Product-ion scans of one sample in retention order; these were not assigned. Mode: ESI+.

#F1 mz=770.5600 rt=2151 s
m/z	intensidade
184.0046	1000
185.0079	276
186.0118	96
629.5803	118
646.5376	128
711.5129	50
752.6020	49
753.6229	58

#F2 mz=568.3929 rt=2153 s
m/z	intensidade
117.0139	31
119.0462	71
145.0439	38
249.1183	82
275.1272	41
297.1827	38
353.2004	1000
512.2894	122
550.4556	60
551.4308	50

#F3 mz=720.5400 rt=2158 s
m/z	intensidade
184.0334	929
185.0273	257
186.0035	119
238.2013	43
336.2032	1000
360.2344	38
362.3034	78
364.2511	56
385.2602	502
579.5373	54
596.4951	46
702.5456	207
720.5480	40

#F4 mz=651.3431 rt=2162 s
m/z	intensidade
183.9926	76
193.0660	41
277.1897	81
295.2019	757
295.8846	32
321.9508	365
341.3556	62
357.0184	61
459.3243	37
539.3015	72
594.5204	54
595.3749	1000
632.5887	63
634.1918	854

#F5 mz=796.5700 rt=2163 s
m/z	intensidade
184.0525	1000
185.0143	247
185.9950	75
392.3379	38
405.3006	46
459.2874	43
523.5595	79
551.6406	43
611.6098	35
655.6395	125
737.6268	84
778.7232	81

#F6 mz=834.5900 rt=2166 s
m/z	intensidade
184.0037	1000
184.9891	223
186.0109	45
563.4813	64
627.6137	31
647.4869	51
649.5566	213
676.5836	38
747.5624	539
748.5293	43
774.4841	34
775.5751	49
816.6719	53

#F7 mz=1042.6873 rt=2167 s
m/z	intensidade
309.2750	39
538.6207	226
556.5952	1000
718.6339	126
753.2454	35
880.1030	47
880.7726	281
1024.0702	38
1024.8745	188

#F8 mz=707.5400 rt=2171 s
m/z	intensidade
184.0219	1000
185.0307	200
583.5082	107
595.3666	60
651.4412	446
689.6562	31

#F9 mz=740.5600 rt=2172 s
m/z	intensidade
184.0256	888
557.5041	107
597.5565	74
598.5889	118
599.5715	1000
681.4911	517
722.7583	37
723.4820	42

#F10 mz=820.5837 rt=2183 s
m/z	intensidade
184.0486	1000
549.5378	88
635.6190	106
761.5207	172
802.7019	45

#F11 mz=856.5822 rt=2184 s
m/z	intensidade
184.0201	1000
184.9244	39
657.6905	134
671.6078	76
672.6748	87
673.5302	46
769.6017	197
770.5878	69
776.5170	43
796.5731	385
797.5422	233
837.8841	32
838.7562	98
839.5742	30

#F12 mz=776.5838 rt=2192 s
m/z	intensidade
184.0202	640
392.2943	33
506.4537	127
577.5753	214
591.6202	599
635.5642	1000
758.6727	82

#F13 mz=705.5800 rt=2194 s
m/z	intensidade
184.0730	1000
185.0767	268
186.0775	111

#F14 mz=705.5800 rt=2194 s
m/z	intensidade
184.0339	1000
185.0266	329
186.0025	139
687.6120	221

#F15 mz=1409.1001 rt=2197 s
m/z	intensidade
703.5980	696
704.5911	82
705.6338	66
706.5807	826
717.6806	37
720.5814	89
887.7327	39
888.8223	63
889.6517	1000

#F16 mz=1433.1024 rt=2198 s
m/z	intensidade
703.6104	560
717.6666	43
730.5782	897
744.6349	75
913.6583	1000

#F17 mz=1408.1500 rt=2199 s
m/z	intensidade
703.5566	702
704.6473	1000
705.5968	500
706.6530	47
717.6434	31
886.7291	280
887.6898	715
888.7108	567
889.5386	48

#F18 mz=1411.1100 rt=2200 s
m/z	intensidade
703.7085	353
704.6439	596
705.6630	394
706.6274	535
707.6077	842
708.6805	409
717.6990	37
718.7386	40
720.6155	57
721.6442	69
722.6447	68
889.6531	391
890.6785	1000
891.6776	822

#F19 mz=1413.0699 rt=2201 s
m/z	intensidade
705.8702	46
706.6104	1000
707.5829	949
708.5215	47
720.6313	126
721.6255	150
889.6957	48
890.7101	84
891.7515	32
892.6403	41
1354.0947	48

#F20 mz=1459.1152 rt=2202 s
m/z	intensidade
703.5927	519
717.7814	35
756.5859	913
770.6558	71
939.6417	1000

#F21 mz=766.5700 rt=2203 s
m/z	intensidade
184.0066	655
583.5049	31
623.5460	80
624.6151	129
625.5381	1000
626.1591	45
707.5269	139

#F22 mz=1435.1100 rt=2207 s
m/z	intensidade
703.6064	683
704.6464	59
730.6228	37
731.5809	93
732.5862	839
746.5881	91
886.7017	40
913.7838	33
914.8953	145
915.6832	1000

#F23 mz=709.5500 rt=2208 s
m/z	intensidade
184.0732	1000
185.0768	375
186.0776	299
187.0810	42

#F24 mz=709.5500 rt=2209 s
m/z	intensidade
184.0227	1000
185.0067	453
186.0222	358
187.0721	51
653.5308	40

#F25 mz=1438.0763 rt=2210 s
m/z	intensidade
705.7986	77
706.5851	913
707.6234	73
720.6421	137
731.8865	62
732.6017	1000
733.6409	69
734.5830	76
746.6487	128
889.6708	65
915.7579	79
917.7526	74
918.6973	50
1379.1283	83

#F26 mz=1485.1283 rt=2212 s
m/z	intensidade
703.6147	526
704.6805	62
780.6621	44
781.6678	69
782.6218	825
796.6558	54
963.9630	55
964.7300	59
965.7179	1000
1426.3636	33

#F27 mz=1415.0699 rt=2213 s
m/z	intensidade
706.5872	380
707.5958	1000
708.5990	932
709.6014	411
720.6165	40
721.6870	96
722.6682	135
723.6369	67
890.6759	31
891.6923	72
1356.1007	70

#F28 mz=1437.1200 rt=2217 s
m/z	intensidade
703.6301	408
704.6112	625
705.5958	272
706.6008	138
707.6880	150
730.6144	127
731.6309	156
732.6259	452
733.6016	822
734.6019	513
747.6814	88
915.7372	363
916.7108	1000
917.6946	672

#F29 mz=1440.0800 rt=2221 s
m/z	intensidade
706.5748	589
707.5618	955
708.6405	565
720.6208	62
721.6030	135
722.6154	93
732.6127	589
733.6029	1000
734.5884	672
746.6191	67
747.7048	133
748.6821	104
917.6367	94
1381.1851	114

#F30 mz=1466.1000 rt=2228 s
m/z	intensidade
706.6481	68
732.6252	604
733.6429	1000
734.6189	607
746.7370	67
747.6539	106
748.7151	96
759.7103	42
760.6566	70
917.7299	38
1407.1715	64

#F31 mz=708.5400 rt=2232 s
m/z	intensidade
184.0732	1000
185.0769	256
186.0776	126

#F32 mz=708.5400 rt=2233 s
m/z	intensidade
184.0191	1000
185.0265	333
186.0295	153

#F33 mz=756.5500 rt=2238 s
m/z	intensidade
184.0128	1000
572.5197	89
573.5135	82
695.5505	43
696.5235	509
697.5004	536

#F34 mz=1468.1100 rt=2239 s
m/z	intensidade
703.7252	205
704.7293	246
732.6824	236
733.6341	725
734.6205	1000
735.6170	750
736.6760	260
747.6186	132
748.6266	157
764.6152	476
765.7142	426
947.6686	324
948.7327	419
1409.1638	115

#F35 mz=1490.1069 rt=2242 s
m/z	intensidade
732.6217	933
733.5796	49
734.7291	30
746.6240	152
757.7529	52
758.6349	1000
772.6248	106
783.6519	31
784.6878	31
915.6968	54
941.6948	50
1431.1989	60

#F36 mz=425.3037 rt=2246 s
m/z	intensidade
175.1183	86
203.0921	373
204.0806	39
233.1492	65
243.0578	31
257.1036	288
313.1462	201
368.2428	42
369.2328	1000
397.2915	32
407.3016	49

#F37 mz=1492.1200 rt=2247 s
m/z	intensidade
732.6271	703
733.6235	995
734.5712	466
746.6062	107
747.6303	122
748.6268	68
758.6383	571
759.6274	1000
760.6301	729
772.6881	63
773.6660	110
774.6613	89
916.7576	55
1433.1808	131

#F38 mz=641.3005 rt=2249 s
m/z	intensidade
249.2068	37
267.2376	728
340.0048	246
420.2095	34
528.2990	51
583.3932	74
584.3851	593
585.3773	229
622.6830	37
624.2353	1000

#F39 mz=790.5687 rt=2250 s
m/z	intensidade
184.0783	408
524.3772	35
605.6109	1000
606.2756	39
649.5859	128

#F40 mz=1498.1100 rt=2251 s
m/z	intensidade
732.6478	620
733.6115	854
734.6008	457
746.6429	102
747.6417	92
764.6792	479
765.6180	946
766.6234	1000
779.7001	86
780.6591	116
792.6987	64
916.8556	70
917.8066	60
1439.1625	124

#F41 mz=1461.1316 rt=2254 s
m/z	intensidade
703.6511	610
728.6584	55
729.7092	103
732.6318	92
754.6810	56
755.6612	52
758.6638	834
772.6608	81
915.7302	119
941.7224	1000

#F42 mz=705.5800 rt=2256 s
m/z	intensidade
184.0730	1000
185.0768	245
186.0774	113

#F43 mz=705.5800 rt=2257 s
m/z	intensidade
184.0239	1000
185.0383	246
186.0485	145
687.6672	235

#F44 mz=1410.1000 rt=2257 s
m/z	intensidade
678.6692	291
692.6710	38
703.6321	580
704.6290	632
705.7271	39
706.6176	777
707.6010	778
720.5438	95
721.5588	69
732.6287	243
746.6636	37
889.6970	783
890.6819	1000
1351.1682	38

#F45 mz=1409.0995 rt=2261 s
m/z	intensidade
676.6238	40
703.6252	677
704.6843	67
706.5942	796
717.7312	53
720.6429	78
732.7233	46
889.0366	53
889.6519	1000
890.3932	55

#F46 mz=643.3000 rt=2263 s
m/z	intensidade
267.2540	522
268.2339	185
269.2301	217
340.0208	67
341.0211	67
342.0063	135
587.4688	38
625.6570	175
626.3112	1000

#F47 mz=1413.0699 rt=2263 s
m/z	intensidade
706.5768	995
707.6149	1000
720.6508	131
721.6343	148
889.7339	64
890.7629	82
891.8308	34
1353.9847	86

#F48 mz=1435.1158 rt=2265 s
m/z	intensidade
703.6244	616
732.5955	798
746.6211	96
915.6702	1000

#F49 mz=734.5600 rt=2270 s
m/z	intensidade
184.0528	1000
185.0385	318
186.0386	130

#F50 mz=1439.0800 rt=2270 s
m/z	intensidade
706.5817	868
707.6056	797
720.6061	104
721.6653	88
732.6152	822
733.6161	1000
746.7150	80
747.7305	167
889.6633	37
890.7001	73
915.7286	41
916.7137	58
1380.1765	130

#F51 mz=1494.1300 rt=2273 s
m/z	intensidade
732.5765	370
733.6193	851
734.6012	846
735.5975	591
736.5975	163
748.7148	104
758.6218	174
759.6441	655
760.6339	1000
761.6667	811
762.7230	389
773.7595	102
774.6693	95
1435.2822	125

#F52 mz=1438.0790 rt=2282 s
m/z	intensidade
706.6244	997
720.6176	156
732.6545	1000
733.6552	51
734.6975	32
746.6162	171
889.7168	64
915.7610	52
1379.2000	54

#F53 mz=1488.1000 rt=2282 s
m/z	intensidade
704.7415	33
705.6649	31
706.5992	832
707.4448	36
720.6808	119
732.6865	48
756.5751	49
782.6301	1000
783.4909	68
796.6058	172
889.7838	63
965.8499	45
1429.1520	48

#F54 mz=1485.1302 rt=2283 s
m/z	intensidade
703.5677	576
732.6284	40
752.6946	55
782.6248	961
796.7269	113
965.6980	1000
966.5126	38
1426.2501	32

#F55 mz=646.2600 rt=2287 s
m/z	intensidade
269.3046	121
281.2573	316
311.2923	93
336.3004	213
364.3228	127
548.7043	504
574.5829	78
589.3616	216
590.5192	100
611.0635	320
627.6350	265
628.5814	1000
629.5826	731
637.5605	214

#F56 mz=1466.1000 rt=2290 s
m/z	intensidade
707.6241	30
732.6069	639
733.6022	1000
734.6319	639
746.6333	89
747.7368	156
748.6367	103
759.6023	41
916.7375	61
917.7424	43
1407.1575	76

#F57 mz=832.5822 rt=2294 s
m/z	intensidade
184.0128	1000
648.5760	86
649.6498	60
771.5988	42
772.5652	594
773.5591	312

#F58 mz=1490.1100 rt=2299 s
m/z	intensidade
732.6054	1000
746.7177	79
758.6030	945
772.6721	101
915.7365	33
941.7921	42
1431.2341	53

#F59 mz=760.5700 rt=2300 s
m/z	intensidade
184.0530	1000
185.0376	274
186.0489	109

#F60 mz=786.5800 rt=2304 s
m/z	intensidade
164.0078	35
184.0731	1000
185.0768	237
186.0775	196
187.0807	35
645.4846	88

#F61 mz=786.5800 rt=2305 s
m/z	intensidade
184.0569	1000
185.0521	333
186.0357	218
187.0321	39
645.5732	407
727.5574	102
743.5456	459

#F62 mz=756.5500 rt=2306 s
m/z	intensidade
184.0111	782
571.5431	37
572.5254	120
573.5262	169
615.5704	76
695.5729	43
696.5209	552
697.5102	1000
698.1898	40
713.4773	40

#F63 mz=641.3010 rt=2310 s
m/z	intensidade
249.2509	31
267.2290	737
339.9988	221
623.1989	47
624.2811	1000

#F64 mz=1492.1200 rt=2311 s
m/z	intensidade
732.5947	554
733.6070	803
734.6290	515
746.7767	80
747.6638	115
748.6080	70
758.5863	536
759.5942	1000
760.6282	629
773.6348	148
774.6345	80
916.7889	56
943.7515	65
1433.2701	78

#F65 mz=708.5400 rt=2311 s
m/z	intensidade
184.0732	1000
185.0769	283
186.0777	131

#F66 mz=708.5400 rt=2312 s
m/z	intensidade
184.0185	1000
184.9930	351
185.9936	171
652.4180	66

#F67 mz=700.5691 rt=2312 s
m/z	intensidade
364.2661	36
520.4956	209
538.5850	94
641.6005	140
682.6201	1000
683.6876	52

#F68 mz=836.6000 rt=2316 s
m/z	intensidade
184.0119	1000
184.9918	191
185.9961	31
651.5692	144

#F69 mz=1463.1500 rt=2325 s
m/z	intensidade
704.7088	42
705.6505	593
758.6384	1000
759.5946	50
772.6965	117
941.7064	967
942.5922	46

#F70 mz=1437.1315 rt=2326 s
m/z	intensidade
705.7183	605
719.7734	52
732.6195	1000
733.6855	48
734.6034	37
746.6497	85
915.6666	991
916.7599	56
917.7212	31

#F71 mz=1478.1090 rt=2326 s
m/z	intensidade
720.6164	899
732.6839	95
734.7103	115
746.6110	120
758.6118	1000
760.6656	34
772.6011	129
903.7258	49
941.7406	60
1419.1808	53

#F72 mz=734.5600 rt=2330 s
m/z	intensidade
184.0161	1000
185.0155	312
186.0135	125
350.2529	85
385.2929	33

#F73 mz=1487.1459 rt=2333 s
m/z	intensidade
704.8538	30
705.6404	533
719.7017	39
728.7434	37
758.6885	37
782.7209	1000
784.0809	31
784.7635	58
796.7249	87
965.7102	931
966.6141	35
967.7736	46
1428.1427	37

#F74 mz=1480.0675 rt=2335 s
m/z	intensidade
720.7500	543
721.6962	897
722.6885	364
733.5543	93
734.6323	108
735.8023	106
747.5704	107
748.8988	89
758.7529	387
759.6716	746
760.6946	1000
762.6670	122
772.7374	96
1421.1633	192

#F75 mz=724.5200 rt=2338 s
m/z	intensidade
359.2608	183
360.2569	324
361.2592	240
364.2710	712
365.2654	1000
366.2581	546
583.5358	51
668.4028	166
706.5649	343

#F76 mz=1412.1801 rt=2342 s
m/z	intensidade
705.6459	523
706.6509	1000
707.6561	582
720.6863	49
721.7064	33
888.6923	142
889.7030	391
890.7365	377

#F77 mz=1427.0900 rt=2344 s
m/z	intensidade
705.8031	275
706.6910	426
707.6390	217
720.6937	554
721.6541	1000
722.7202	378
735.5227	118
736.8331	133
845.6501	84
865.5521	77
903.8322	385
904.7747	614
905.8192	378
1391.1305	58

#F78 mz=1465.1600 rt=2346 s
m/z	intensidade
705.6487	350
706.6439	570
707.6370	356
720.7151	49
732.6250	169
733.5983	196
758.6331	631
759.6232	1000
760.6374	443
772.7633	43
773.7658	105
941.6805	271
942.7715	724
943.6975	516

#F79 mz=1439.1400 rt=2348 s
m/z	intensidade
705.6274	389
706.6266	738
707.6167	473
720.6877	90
721.6421	46
732.6056	660
733.6189	1000
734.5949	475
746.7126	77
747.6484	52
748.7169	55
915.7306	339
916.6852	868
917.6414	627

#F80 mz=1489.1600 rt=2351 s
m/z	intensidade
705.7582	587
706.7305	38
719.7051	48
782.7402	49
783.6765	109
784.6569	1000
798.6221	76
966.9095	70
967.7493	917
1430.1996	36

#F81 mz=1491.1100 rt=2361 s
m/z	intensidade
705.6644	151
706.6129	331
707.7134	170
732.6297	937
733.6982	1000
758.6115	937
759.6721	993
773.7518	141
784.6405	353
785.6359	677
786.6262	412
967.7914	213
968.7418	380
969.7688	365

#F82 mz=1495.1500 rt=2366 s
m/z	intensidade
705.6431	469
719.6632	39
759.6581	31
790.6239	1000
791.5394	43
804.6281	88
973.7032	759

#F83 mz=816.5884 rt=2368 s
m/z	intensidade
184.0596	1000
550.3593	164
605.6403	30
631.6167	175
675.5906	184
756.6752	53

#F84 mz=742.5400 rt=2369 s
m/z	intensidade
184.0300	197
599.5722	90
600.6172	144
601.5540	1000
602.1890	51
683.5230	94

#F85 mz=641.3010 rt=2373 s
m/z	intensidade
249.2091	53
267.2091	789
283.2239	96
284.3131	37
303.2580	33
339.9571	259
584.3657	105
585.4055	280
622.4407	41
623.6140	260
624.2895	1000

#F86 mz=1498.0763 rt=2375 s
m/z	intensidade
706.6611	457
707.7015	639
732.5928	478
740.6326	408
758.6653	452
766.6521	788
790.5851	310
791.7260	701
792.7053	1000
793.7166	689
808.7362	493
974.5015	242
975.7607	537
976.7291	461

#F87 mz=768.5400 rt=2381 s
m/z	intensidade
184.0445	107
625.6197	74
626.6927	149
627.5812	1000
628.3468	39
709.5577	99

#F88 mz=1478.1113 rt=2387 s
m/z	intensidade
720.6112	898
732.6160	451
734.6845	147
746.7031	462
758.6177	1000
759.3231	46
760.5269	50
772.6232	145
903.6871	41
915.6965	33
929.6476	38
941.6793	69
1419.1705	100

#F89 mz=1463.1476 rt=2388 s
m/z	intensidade
704.5314	70
705.7206	625
717.6411	40
719.7822	35
731.6562	36
746.6405	36
758.6390	1000
759.5021	46
772.6056	103
941.6945	930
942.7426	37

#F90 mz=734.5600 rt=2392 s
m/z	intensidade
184.0123	1000
185.0052	274
186.0154	109
350.2154	31

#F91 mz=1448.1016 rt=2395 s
m/z	intensidade
690.6039	918
704.6266	119
716.6351	98
732.5846	81
758.6299	1000
772.7227	167
873.7097	38
941.7113	81
1389.1707	55

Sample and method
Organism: Homo sapiens
Mass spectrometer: LTQ Orbitrap Velos
Study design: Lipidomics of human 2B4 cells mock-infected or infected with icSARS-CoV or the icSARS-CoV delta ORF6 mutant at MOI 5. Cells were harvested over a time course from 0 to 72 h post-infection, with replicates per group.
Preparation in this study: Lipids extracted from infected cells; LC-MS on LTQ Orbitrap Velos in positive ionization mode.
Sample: method: lipidomics, positive ionization, LTQ Orbitrap Velos; dose: MOI 5; strain: 2B4; time: 12 h post-infection; material: cells; treatment: mock infection
Data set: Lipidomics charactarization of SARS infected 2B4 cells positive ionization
